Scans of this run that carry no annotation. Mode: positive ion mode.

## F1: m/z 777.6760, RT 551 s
<MZ>59.063 88.114 184.073 264.271 292.293 369.357 504.377 549.486 571.454 578.521 641.631 641.661 642.656 660.667 678.643 678.661 678.686 690.557 695.598 759.654 775.184 777.665</MZ>
<intensity>8 2 1 1 4 2 1 1 4 7 7 1 2 15 1 2 1 1 2 2 1 100</intensity>

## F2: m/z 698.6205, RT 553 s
<MZ>369.352 370.357 371.354 383.361 397.326 398.368 411.344 411.365 425.361 439.377 453.396 467.412 481.425 495.437 509.456 523.476 537.489 551.494 565.523 583.550 663.624 698.622</MZ>
<intensity>4 5 3 1 2 1 4 1 23 17 20 3 17 5 12 6 7 1 2 1 6 100</intensity>

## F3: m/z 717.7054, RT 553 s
<MZ>59.064 59.074 60.084 184.073 259.201 291.116 326.243 347.185 349.231 403.234 640.615 640.638 699.591 699.690 717.702</MZ>
<intensity>10 2 6 18 1 1 1 2 1 3 3 5 2 3 100</intensity>

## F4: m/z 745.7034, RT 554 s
<MZ>59.063 88.077 88.114 184.073 185.080 517.410 545.454 604.518 604.551 687.548 687.577 687.600 710.619</MZ>
<intensity>9 43 100 15 9 10 6 6 9 20 35 17 16</intensity>

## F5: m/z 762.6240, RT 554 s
<MZ>184.073 463.379 465.394 467.408 489.394 491.409 517.424 519.444 545.457 547.472 573.488 575.504 601.519 680.619 727.621 745.633</MZ>
<intensity>7 63 100 25 18 31 28 9 32 14 32 19 65 13 5 25</intensity>

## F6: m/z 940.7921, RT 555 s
<MZ>575.502 577.517 578.520 579.529 603.531 623.502 625.514 649.519 905.756 940.788</MZ>
<intensity>5 11 5 4 17 12 5 11 100 72</intensity>

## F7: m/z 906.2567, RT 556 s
<MZ>207.032 221.084 266.998 281.051 295.103 341.019 355.070 400.986 415.038 429.088 503.107 889.233 906.259</MZ>
<intensity>1 4 1 4 1 6 13 1 1 20 2 1 100</intensity>

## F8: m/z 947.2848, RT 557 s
<MZ>59.063 663.494 664.508 689.508 690.516 883.766 944.262 947.285</MZ>
<intensity>5 1 1 1 1 1 1 100</intensity>

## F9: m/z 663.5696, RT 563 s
<MZ>277.216 295.226 369.352 663.564</MZ>
<intensity>16 36 100 57</intensity>

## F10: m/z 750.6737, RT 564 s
<MZ>88.113 449.358 451.375 453.392 463.377 465.394 477.394 479.412 491.407 493.423 505.424 521.454 533.460 535.476 549.487 561.487 563.500 575.505 577.517 589.517 733.636 750.668</MZ>
<intensity>11 1 4 4 1 1 6 4 2 5 2 3 1 1 17 2 2 2 2 1 1 100</intensity>

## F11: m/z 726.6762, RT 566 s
<MZ>88.080 88.113 325.306 326.321 441.420 442.418 453.391 466.394 467.405 481.420 495.438 495.454 509.454 523.462 543.479 567.524 585.519 667.473 667.495 709.519 709.608 726.672</MZ>
<intensity>1 13 1 1 1 1 2 1 3 5 1 1 3 1 4 1 1 1 1 1 1 100</intensity>

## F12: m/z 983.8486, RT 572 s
<MZ>184.071 221.082 222.085 281.049 283.051 341.017 342.014 356.072 357.065 430.088 431.087 503.104 505.101 657.488 658.503 898.705 966.735</MZ>
<intensity>4 4 4 10 5 5 5 7 8 6 10 7 7 4 4 11 100</intensity>

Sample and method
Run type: pooled QC
Method: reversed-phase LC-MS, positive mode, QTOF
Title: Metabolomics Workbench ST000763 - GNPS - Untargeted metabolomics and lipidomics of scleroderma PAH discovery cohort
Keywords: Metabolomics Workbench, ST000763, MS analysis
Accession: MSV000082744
